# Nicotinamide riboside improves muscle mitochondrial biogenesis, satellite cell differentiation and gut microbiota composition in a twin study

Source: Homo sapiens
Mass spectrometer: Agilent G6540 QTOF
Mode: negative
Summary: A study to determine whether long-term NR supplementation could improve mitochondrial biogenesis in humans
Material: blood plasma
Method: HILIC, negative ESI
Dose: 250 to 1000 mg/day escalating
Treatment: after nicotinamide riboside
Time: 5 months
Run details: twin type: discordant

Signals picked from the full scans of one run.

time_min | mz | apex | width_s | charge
5.22 | 418.994 | 1.1e3 | 7 | -
5.22 | 633.000 | 9.0e2 | 12 | -
5.23 | 350.995 | 1.2e3 | 28 | -
5.23 | 180.988 | 1.2e3 | 18 | -
5.23 | 118.993 | 1.0e3 | 25 | -
5.23 | 544.985 | 9.0e2 | 5 | -
5.23 | 296.998 | 8.9e2 | 11 | -
5.23 | 602.994 | 8.3e2 | 12 | -
5.25 | 490.996 | 1.1e3 | 37 | -
5.25 | 546.999 | 1.1e3 | 12 | -
5.25 | 400.998 | 1.1e3 | 15 | -
5.25 | 500.998 | 1.0e3 | 15 | -
5.25 | 612.999 | 1.0e3 | 35 | -
5.25 | 372.997 | 9.7e2 | 15 | -
5.25 | 488.993 | 9.4e2 | 15 | -
5.25 | 396.993 | 9.3e2 | 42 | -
5.25 | 470.999 | 9.2e2 | 9 | -
5.25 | 256.987 | 9.2e2 | 12 | -
5.25 | 262.993 | 9.1e2 | 15 | -
5.25 | 474.995 | 8.7e2 | 24 | -
5.25 | 761.007 | 8.5e2 | 8 | -
5.25 | 360.991 | 8.5e2 | 8 | -
5.25 | 618.997 | 8.4e2 | 18 | -
5.25 | 847.007 | 8.3e2 | 5 | -
5.26 | 300.992 | 1.3e3 | 23 | -
5.26 | 386.991 | 1.2e3 | 29 | -
5.26 | 644.977 | 1.1e3 | 8 | -
5.26 | 480.994 | 1.1e3 | 13 | -
5.26 | 398.996 | 9.7e2 | 8 | -
5.26 | 682.999 | 9.7e2 | 18 | -
5.26 | 550.995 | 9.5e2 | 44 | -
5.26 | 254.989 | 9.5e2 | 8 | -
5.26 | 434.999 | 9.4e2 | 19 | -
5.26 | 647.003 | 9.2e2 | 34 | -
5.26 | 549.002 | 9.0e2 | 15 | -
5.26 | 510.997 | 8.6e2 | 7 | -
5.26 | 565.010 | 8.5e2 | 6 | -
5.26 | 379.002 | 8.4e2 | 7 | -
5.26 | 655.003 | 8.3e2 | 31 | -
5.27 | 322.999 | 1.2e3 | 8 | -
5.27 | 466.998 | 1.1e3 | 17 | -
5.27 | 502.997 | 1.0e3 | 26 | -
5.27 | 328.989 | 9.5e2 | 7 | -
5.27 | 614.993 | 9.0e2 | 10 | -
5.27 | 476.989 | 8.7e2 | 6 | -
5.27 | 528.999 | 8.6e2 | 32 | -
5.27 | 342.991 | 8.4e2 | 9 | -
5.27 | 622.993 | 8.3e2 | 12 | -
5.28 | 505.003 | 1.2e3 | 25 | -
5.28 | 599.006 | 1.2e3 | 13 | -
5.28 | 291.001 | 1.0e3 | 7 | -
5.28 | 414.999 | 9.3e2 | 24 | -
5.28 | 538.998 | 9.3e2 | 28 | -
5.28 | 494.991 | 8.7e2 | 6 | -
5.28 | 684.998 | 8.3e2 | 21 | -
5.28 | 532.998 | 8.2e2 | 23 | -
5.29 | 573.000 | 1.1e3 | 17 | -
5.29 | 280.986 | 1.1e3 | 10 | -
5.29 | 562.996 | 1.0e3 | 4 | -
5.29 | 555.001 | 9.9e2 | 34 | -
5.29 | 428.992 | 9.6e2 | 7 | -
5.29 | 544.997 | 9.3e2 | 9 | -
5.29 | 512.998 | 9.1e2 | 29 | -
5.29 | 222.984 | 9.0e2 | 17 | -
5.29 | 636.996 | 8.3e2 | 7 | -
5.30 | 441.000 | 1.3e3 | 6 | -
5.30 | 523.000 | 1.3e3 | 22 | -
5.30 | 322.992 | 1.2e3 | 7 | -
5.30 | 456.995 | 1.1e3 | 55 | -
5.30 | 571.002 | 1.0e3 | 21 | -
5.30 | 568.998 | 9.9e2 | 22 | -
5.30 | 274.994 | 9.6e2 | 12 | -
5.30 | 530.999 | 9.5e2 | 6 | -
5.30 | 651.002 | 9.5e2 | 48 | -
5.30 | 454.999 | 9.2e2 | 6 | -
5.30 | 668.999 | 9.1e2 | 11 | -
5.30 | 316.986 | 8.9e2 | 5 | -
5.30 | 754.998 | 8.7e2 | 13 | -
5.30 | 181.061 | 8.4e2 | 16 | -
5.30 | 575.004 | 8.3e2 | 7 | -
5.31 | 494.982 | 1.1e3 | 4 | -
5.31 | 240.992 | 1.1e3 | 17 | -
5.31 | 597.003 | 9.8e2 | 18 | -
5.31 | 286.993 | 9.5e2 | 4 | -
5.31 | 392.993 | 8.9e2 | 24 | -
5.31 | 576.997 | 8.4e2 | 10 | -
5.32 | 486.999 | 1.2e3 | 35 | -
5.32 | 318.989 | 1.1e3 | 8 | -
5.32 | 492.994 | 9.6e2 | 14 | -
5.32 | 383.001 | 9.5e2 | 8 | -
5.32 | 228.991 | 9.4e2 | 11 | -
5.32 | 208.984 | 9.3e2 | 8 | -
5.33 | 472.999 | 1.3e3 | 40 | -
5.33 | 130.993 | 1.1e3 | 22 | -
5.33 | 334.994 | 1.1e3 | 17 | -
5.33 | 307.000 | 1.1e3 | 20 | -
5.33 | 592.998 | 1.0e3 | 28 | -
5.33 | 380.991 | 1.0e3 | 13 | -
5.33 | 285.083 | 1.0e3 | 13 | -
5.33 | 388.994 | 9.9e2 | 10 | -
5.33 | 452.993 | 9.9e2 | 6 | -
5.33 | 686.997 | 9.0e2 | 10 | -
5.34 | 314.990 | 1.2e3 | 9 | -
5.34 | 354.991 | 1.1e3 | 4 | -
5.34 | 332.999 | 1.0e3 | 31 | -
5.34 | 149.046 | 8.9e2 | 16 | -
5.34 | 274.991 | 8.7e2 | 4 | -
5.34 | 644.989 | 8.3e2 | 7 | -
5.35 | 423.002 | 1.2e3 | 24 | -
5.35 | 376.989 | 1.2e3 | 23 | -
5.35 | 250.994 | 1.1e3 | 18 | -
5.35 | 434.993 | 1.1e3 | 17 | -
5.35 | 715.001 | 1.1e3 | 50 | -
5.35 | 482.998 | 9.8e2 | 21 | -
5.35 | 242.051 | 9.8e2 | 13 | -
5.35 | 515.003 | 9.7e2 | 10 | -
5.35 | 580.997 | 9.1e2 | 20 | -
5.35 | 537.000 | 9.0e2 | 18 | -
5.35 | 642.999 | 8.7e2 | 25 | -
5.35 | 640.998 | 8.4e2 | 9 | -
5.36 | 356.996 | 1.3e3 | 23 | -
5.36 | 131.034 | 1.2e3 | 13 | -
5.36 | 583.000 | 1.1e3 | 12 | -
5.36 | 444.977 | 1.0e3 | 7 | -
5.36 | 420.995 | 9.9e2 | 16 | -
5.36 | 516.998 | 9.8e2 | 24 | -
5.36 | 316.948 | 8.4e2 | 12 | -
5.37 | 490.992 | 1.1e3 | 4 | -
5.37 | 346.996 | 9.8e2 | 22 | -
5.37 | 268.991 | 9.6e2 | 7 | -
5.37 | 629.000 | 8.8e2 | 20 | -
5.37 | 552.992 | 8.4e2 | 12 | -
5.38 | 368.992 | 1.3e3 | 7 | -
5.38 | 352.991 | 1.0e3 | 17 | -
5.38 | 530.995 | 1.0e3 | 34 | -
5.38 | 480.988 | 9.9e2 | 4 | -
5.38 | 192.990 | 9.3e2 | 22 | -
5.38 | 361.000 | 9.3e2 | 4 | -
5.38 | 442.988 | 9.2e2 | 12 | -
5.38 | 584.998 | 8.8e2 | 28 | -
5.38 | 455.005 | 8.6e2 | 8 | -
5.39 | 462.996 | 1.0e3 | 3 | -
5.39 | 254.991 | 8.9e2 | 12 | -
5.39 | 295.055 | 8.3e2 | 6 | -
5.39 | 430.999 | 8.2e2 | 7 | -
5.40 | 324.992 | 1.2e3 | 20 | -
5.40 | 494.989 | 1.1e3 | 6 | -
5.40 | 617.002 | 9.7e2 | 12 | -
5.40 | 404.994 | 9.5e2 | 18 | -
5.40 | 590.996 | 9.2e2 | 9 | -
5.40 | 712.993 | 8.6e2 | 6 | -
5.40 | 454.998 | 8.5e2 | 6 | -
5.41 | 180.989 | 1.3e3 | 7 | -
5.41 | 212.995 | 1.3e3 | 6 | -
5.41 | 374.987 | 1.0e3 | 7 | -
5.41 | 494.980 | 1.0e3 | 5 | -
5.41 | 415.005 | 8.7e2 | 4 | -
5.41 | 626.999 | 8.6e2 | 20 | -
5.41 | 274.993 | 8.2e2 | 14 | -
5.42 | 436.991 | 1.1e3 | 4 | -
5.42 | 318.992 | 1.1e3 | 10 | -
5.42 | 747.008 | 1.0e3 | 9 | -
5.42 | 562.999 | 9.7e2 | 15 | -
5.42 | 322.993 | 8.8e2 | 6 | -
5.42 | 634.997 | 8.6e2 | 12 | -
5.42 | 396.997 | 8.4e2 | 10 | -
5.42 | 719.004 | 8.3e2 | 53 | -
5.43 | 262.990 | 1.2e3 | 4 | -
5.43 | 565.000 | 1.1e3 | 32 | -
5.43 | 312.991 | 9.5e2 | 21 | -
5.43 | 511.001 | 9.4e2 | 15 | -
5.43 | 552.999 | 9.1e2 | 9 | -
5.43 | 484.996 | 9.0e2 | 28 | -
5.43 | 168.990 | 8.3e2 | 12 | -
5.43 | 548.996 | 8.3e2 | 17 | -
5.44 | 341.001 | 1.3e3 | 18 | -
5.44 | 370.996 | 9.9e2 | 25 | -
5.44 | 506.995 | 9.4e2 | 59 | -
5.44 | 280.983 | 9.0e2 | 15 | -
5.44 | 402.996 | 8.9e2 | 4 | -
5.44 | 292.985 | 8.2e2 | 5 | -
5.45 | 391.002 | 1.3e3 | 15 | -
5.45 | 533.001 | 9.4e2 | 9 | -
5.45 | 256.991 | 8.8e2 | 5 | -
5.45 | 386.995 | 8.5e2 | 18 | -
5.45 | 107.035 | 8.4e2 | 18 | -
5.45 | 729.002 | 8.3e2 | 26 | -
5.45 | 602.995 | 8.3e2 | 8 | -
5.46 | 384.993 | 1.1e3 | 13 | -
5.46 | 531.001 | 9.8e2 | 16 | -
5.46 | 452.994 | 9.3e2 | 4 | -
5.46 | 570.996 | 9.0e2 | 9 | -
5.46 | 460.995 | 8.7e2 | 9 | -
5.46 | 512.997 | 8.6e2 | 13 | -
5.46 | 472.998 | 8.3e2 | 4 | -
5.47 | 291.005 | 1.1e3 | 10 | -
5.47 | 450.996 | 1.0e3 | 53 | -
5.47 | 572.995 | 9.2e2 | 10 | -
5.48 | 560.995 | 9.1e2 | 6 | -
5.50 | 717.000 | 8.5e2 | 34 | -
